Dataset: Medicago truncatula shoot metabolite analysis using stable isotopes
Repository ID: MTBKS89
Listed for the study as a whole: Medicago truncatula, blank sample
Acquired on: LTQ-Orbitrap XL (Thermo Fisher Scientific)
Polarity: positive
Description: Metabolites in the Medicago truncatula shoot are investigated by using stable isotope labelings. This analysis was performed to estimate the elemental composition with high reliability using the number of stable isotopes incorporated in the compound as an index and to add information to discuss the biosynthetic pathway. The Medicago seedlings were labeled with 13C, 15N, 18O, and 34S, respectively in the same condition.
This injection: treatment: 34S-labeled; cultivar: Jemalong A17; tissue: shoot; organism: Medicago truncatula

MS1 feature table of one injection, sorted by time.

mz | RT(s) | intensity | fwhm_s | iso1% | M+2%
443.228 | 1817 | 1.3e5 | 16 | 24 | -
531.114 | 1819 | 1.5e5 | 11 | - | -
501.270 | 1819 | 1.3e5 | 11 | - | -
947.446 | 1819 | 1.3e5 | 16 | 44 | 16
485.326 | 1819 | 1.0e5 | 11 | 33 | -
942.491 | 1821 | 1.8e5 | 16 | 47 | 15
420.223 | 1823 | 5.6e5 | 9 | 19 | -
425.178 | 1823 | 2.1e5 | 9 | - | -
221.075 | 1823 | 1.2e5 | 9 | - | -
957.506 | 1828 | 1.1e5 | 16 | 61 | -
678.266 | 1835 | 3.6e5 | 11 | 38 | 6
396.223 | 1837 | 1.7e5 | 11 | - | -
401.178 | 1837 | 1.1e5 | 11 | - | -
930.506 | 1842 | 2.0e5 | 9 | 54 | 16
591.338 | 1842 | 1.6e5 | 16 | 35 | -
935.461 | 1842 | 1.0e5 | 9 | 45 | -
561.124 | 1846 | 3.8e5 | 11 | 26 | -
693.313 | 1846 | 3.3e5 | 11 | 44 | -
184.003 | 1846 | 1.3e5 | 420 | - | -
975.456 | 1846 | 1.3e5 | 11 | 49 | 17
676.281 | 1849 | 3.3e5 | 9 | 34 | -
1185.532 | 1849 | 1.1e5 | 11 | 60 | 25
191.143 | 1851 | 1.6e5 | 13 | 12 | -
209.154 | 1851 | 1.5e5 | 13 | 17 | -
284.149 | 1851 | 1.2e5 | 11 | - | -
971.485 | 1855 | 1.0e5 | 11 | 50 | -
647.271 | 1858 | 4.3e5 | 15 | 36 | 7
475.215 | 1858 | 2.4e5 | 9 | 20 | -
813.463 | 1860 | 4.8e5 | 13 | 48 | 16
661.287 | 1860 | 1.6e5 | 11 | 32 | -
653.258 | 1860 | 1.4e5 | 9 | 38 | -
359.170 | 1860 | 1.0e5 | 13 | 21 | -
547.145 | 1866 | 2.0e5 | 11 | 28 | -
102.034 | 1869 | 4.0e5 | 125 | - | -
423.362 | 1875 | 1.1e5 | 14 | 27 | -
475.215 | 1878 | 5.6e5 | 11 | 21 | -
345.154 | 1878 | 1.7e5 | 9 | - | -
217.073 | 1878 | 1.1e5 | 11 | - | -
271.274 | 1878 | 1.0e5 | 9 | - | -
363.165 | 1878 | 1.0e5 | 9 | - | -
661.287 | 1880 | 2.3e5 | 11 | 38 | -
523.254 | 1882 | 1.1e5 | 9 | - | -
167.013 | 1891 | 3.0e5 | 471 | - | -
125.986 | 1891 | 2.0e5 | 469 | - | -
482.260 | 1894 | 7.1e5 | 12 | 23 | -
465.233 | 1894 | 4.4e5 | 12 | 21 | -
447.223 | 1894 | 2.9e5 | 12 | 26 | -
487.215 | 1894 | 2.9e5 | 12 | 22 | -
252.094 | 1894 | 1.6e5 | 12 | - | -
1085.549 | 1896 | 2.0e5 | 38 | 63 | -
563.140 | 1898 | 1.4e5 | 9 | 34 | -
809.432 | 1905 | 1.8e5 | 12 | 47 | -
826.458 | 1905 | 1.8e5 | 12 | 41 | -
583.775 | 1905 | 1.1e5 | 12 | 63 | -
470.260 | 1908 | 2.4e5 | 12 | 24 | -
244.191 | 1910 | 3.7e5 | 10 | 15 | -
517.316 | 1910 | 2.2e5 | 10 | 27 | -
226.180 | 1910 | 1.0e5 | 10 | - | -
1029.526 | 1913 | 5.6e5 | 12 | 56 | 18
590.354 | 1915 | 3.9e5 | 9 | 28 | 6
595.309 | 1915 | 1.6e5 | 9 | 28 | -
307.263 | 1915 | 1.2e5 | 9 | - | -
561.246 | 1915 | 1.1e5 | 12 | 70 | -
271.060 | 1917 | 4.7e5 | 14 | 15 | -
482.260 | 1917 | 3.3e5 | 11 | 21 | -
465.233 | 1917 | 2.7e5 | 9 | 22 | -
487.215 | 1917 | 1.8e5 | 11 | 26 | -
447.223 | 1917 | 1.6e5 | 11 | - | -
1101.548 | 1920 | 1.6e5 | 16 | 56 | 27
925.422 | 1926 | 1.4e5 | 10 | 54 | 21
484.259 | 1926 | 1.2e5 | 10 | - | -
224.081 | 1928 | 5.0e5 | 12 | 23 | -
505.196 | 1928 | 5.0e5 | 12 | 20 | 4
210.047 | 1928 | 4.1e5 | 12 | 19 | -
955.473 | 1928 | 3.5e5 | 8 | 47 | -
486.223 | 1928 | 2.5e5 | 8 | 45 | -
249.061 | 1928 | 2.3e5 | 12 | - | -
771.260 | 1928 | 2.1e5 | 8 | 32 | -
253.102 | 1928 | 1.9e5 | 12 | 22 | -
719.343 | 1928 | 1.7e5 | 8 | 82 | -
713.336 | 1928 | 1.7e5 | 10 | 39 | -
971.437 | 1928 | 1.6e5 | 8 | 45 | -
231.050 | 1928 | 1.4e5 | 10 | - | -
512.307 | 1928 | 1.3e5 | 8 | 22 | -
497.114 | 1928 | 1.2e5 | 8 | - | -
479.104 | 1928 | 1.1e5 | 8 | - | -
708.381 | 1928 | 1.0e5 | 10 | - | -
538.182 | 1933 | 1.2e5 | 10 | 26 | -
522.187 | 1936 | 1.6e5 | 10 | 29 | -
642.333 | 1936 | 1.2e5 | 11 | 27 | -
590.354 | 1942 | 1.5e5 | 9 | 32 | -
482.260 | 1942 | 1.3e5 | 14 | 25 | -
102.034 | 1945 | 3.6e5 | 105 | - | -
812.479 | 1963 | 4.2e5 | 12 | 47 | 11
817.435 | 1963 | 2.5e5 | 9 | 48 | -
417.203 | 1963 | 1.8e5 | 12 | 49 | -
471.347 | 1963 | 1.4e5 | 12 | 33 | -
489.358 | 1963 | 1.3e5 | 9 | 34 | -
588.323 | 1966 | 6.1e5 | 12 | 27 | 5
593.278 | 1966 | 2.3e5 | 12 | 22 | -
571.296 | 1966 | 2.2e5 | 12 | 27 | -
305.125 | 1966 | 1.1e5 | 12 | 21 | -
316.285 | 1973 | 4.0e5 | 9 | 15 | -
492.223 | 1975 | 1.7e5 | 12 | 26 | -
489.231 | 1980 | 3.6e5 | 12 | 21 | -
335.196 | 1982 | 1.3e5 | 9 | - | -
1073.553 | 1989 | 1.5e5 | 11 | 52 | 20
542.256 | 1991 | 4.0e5 | 13 | 54 | -
116.396 | 1991 | 1.3e5 | 11 | - | -
116.173 | 1993 | 6.7e5 | 11 | - | -
116.285 | 1993 | 3.8e5 | 11 | - | -
1064.531 | 1993 | 1.6e5 | 11 | 123 | -
675.266 | 1995 | 2.5e5 | 11 | 42 | 11
925.515 | 1995 | 1.1e5 | 15 | 52 | 15
214.253 | 1999 | 1.2e5 | 11 | - | -
791.421 | 1999 | 1.0e5 | 11 | 45 | -
104.836 | 2002 | 4.6e5 | 13 | - | -
104.948 | 2008 | 5.1e5 | 13 | - | -
491.240 | 2008 | 4.7e5 | 13 | 51 | -
962.500 | 2008 | 3.5e5 | 9 | 111 | -
105.059 | 2008 | 1.6e5 | 13 | - | -
484.275 | 2013 | 2.1e5 | 11 | 20 | -
230.248 | 2017 | 4.2e5 | 12 | 14 | -
658.408 | 2017 | 1.3e5 | 103 | 39 | 11
1013.532 | 2024 | 2.0e5 | 12 | 57 | 19
555.317 | 2024 | 1.5e5 | 12 | 26 | -
228.269 | 2029 | 3.0e5 | 9 | 15 | -
102.034 | 2031 | 3.6e5 | 12 | - | -
1067.540 | 2038 | 1.6e5 | 12 | 49 | 17
562.769 | 2038 | 1.6e5 | 14 | 65 | -
287.141 | 2041 | 1.1e5 | 14 | 15 | -
187.126 | 2045 | 4.4e5 | 12 | 11 | 5
203.121 | 2045 | 1.9e5 | 14 | 10 | -
651.410 | 2047 | 1.3e5 | 9 | 45 | -
102.034 | 2050 | 3.7e5 | 26 | - | -
285.076 | 2052 | 2.0e5 | 12 | - | -
585.256 | 2059 | 1.6e5 | 9 | 62 | -
1153.541 | 2059 | 1.4e5 | 12 | 51 | 18
455.352 | 2066 | 1.1e5 | 14 | 30 | -
811.448 | 2068 | 1.3e5 | 11 | 46 | -
313.071 | 2075 | 4.3e5 | 12 | 18 | -
899.500 | 2075 | 2.6e5 | 12 | 51 | 14
102.034 | 2078 | 3.5e5 | 42 | - | -
658.328 | 2080 | 1.1e5 | 12 | - | -
1051.509 | 2085 | 3.0e5 | 14 | 56 | 19
534.240 | 2085 | 2.9e5 | 14 | 54 | -
114.392 | 2085 | 1.6e5 | 12 | - | -
634.344 | 2092 | 1.2e5 | 9 | 29 | -
963.493 | 2094 | 2.6e5 | 12 | 53 | 17
510.746 | 2094 | 2.3e5 | 12 | 48 | -
104.613 | 2094 | 1.5e5 | 12 | - | -
490.232 | 2094 | 1.2e5 | 12 | 44 | -
797.468 | 2099 | 4.3e5 | 9 | 42 | 11
1131.559 | 2101 | 1.0e5 | 16 | 71 | 21
133.061 | 2106 | 3.7e5 | 133 | - | -
583.400 | 2106 | 1.9e5 | 16 | 37 | -
741.421 | 2106 | 1.7e5 | 14 | 44 | 14
573.762 | 2106 | 1.2e5 | 14 | 74 | -
1084.569 | 2108 | 2.6e5 | 16 | 66 | 22
1067.543 | 2108 | 2.5e5 | 14 | 61 | -
1089.525 | 2108 | 1.4e5 | 14 | 59 | 19
160.070 | 2110 | 9.9e4 | 12 | 13 | -
199.133 | 2113 | 3.5e5 | 12 | 11 | -
181.122 | 2113 | 1.3e5 | 12 | - | -
169.075 | 2113 | 1.1e5 | 12 | - | -
223.064 | 2120 | 2.1e5 | 14 | - | -
397.354 | 2120 | 1.2e5 | 9 | - | -
221.162 | 2120 | 1.2e5 | 14 | - | -
101.071 | 2120 | 9.9e4 | 345 | - | -
629.261 | 2122 | 3.6e5 | 14 | 39 | 8
1117.579 | 2124 | 1.8e5 | 11 | 63 | 20
328.285 | 2126 | 1.5e5 | 12 | 20 | -
118.951 | 2129 | 4.9e5 | 7 | - | -
1054.553 | 2129 | 2.3e5 | 12 | 129 | -
291.195 | 2129 | 1.4e5 | 15 | 20 | -
118.896 | 2131 | 2.4e5 | 13 | - | -
761.447 | 2131 | 1.9e5 | 15 | 46 | 12
907.505 | 2131 | 1.6e5 | 15 | 47 | 18
743.437 | 2134 | 2.1e5 | 17 | 44 | 12
1069.517 | 2134 | 1.4e5 | 15 | - | -
1051.547 | 2134 | 1.3e5 | 15 | 56 | -
1080.548 | 2134 | 1.1e5 | 30 | 135 | -
1055.541 | 2137 | 2.7e5 | 12 | 58 | 21
250.178 | 2137 | 1.1e5 | 17 | - | -
228.196 | 2139 | 5.3e5 | 19 | 18 | -
255.159 | 2144 | 1.6e5 | 15 | 13 | -
181.122 | 2144 | 1.0e5 | 13 | - | -
1078.573 | 2144 | 1.0e5 | 20 | - | -
1088.531 | 2146 | 6.2e5 | 30 | 134 | -
1069.499 | 2146 | 2.5e5 | 18 | 76 | 25
1069.629 | 2146 | 2.0e5 | 13 | 59 | 23
1070.600 | 2146 | 2.0e5 | 15 | 39 | -
1069.478 | 2146 | 1.6e5 | 13 | 62 | 23
1071.528 | 2146 | 1.1e5 | 15 | - | -
1069.648 | 2146 | 1.1e5 | 15 | 50 | 39
119.063 | 2148 | 6.2e5 | 15 | - | -
554.256 | 2148 | 4.6e5 | 32 | 61 | -
267.390 | 2148 | 1.6e5 | 18 | 22 | -
119.174 | 2148 | 1.3e5 | 15 | - | -
1096.517 | 2148 | 1.2e5 | 28 | 102 | -
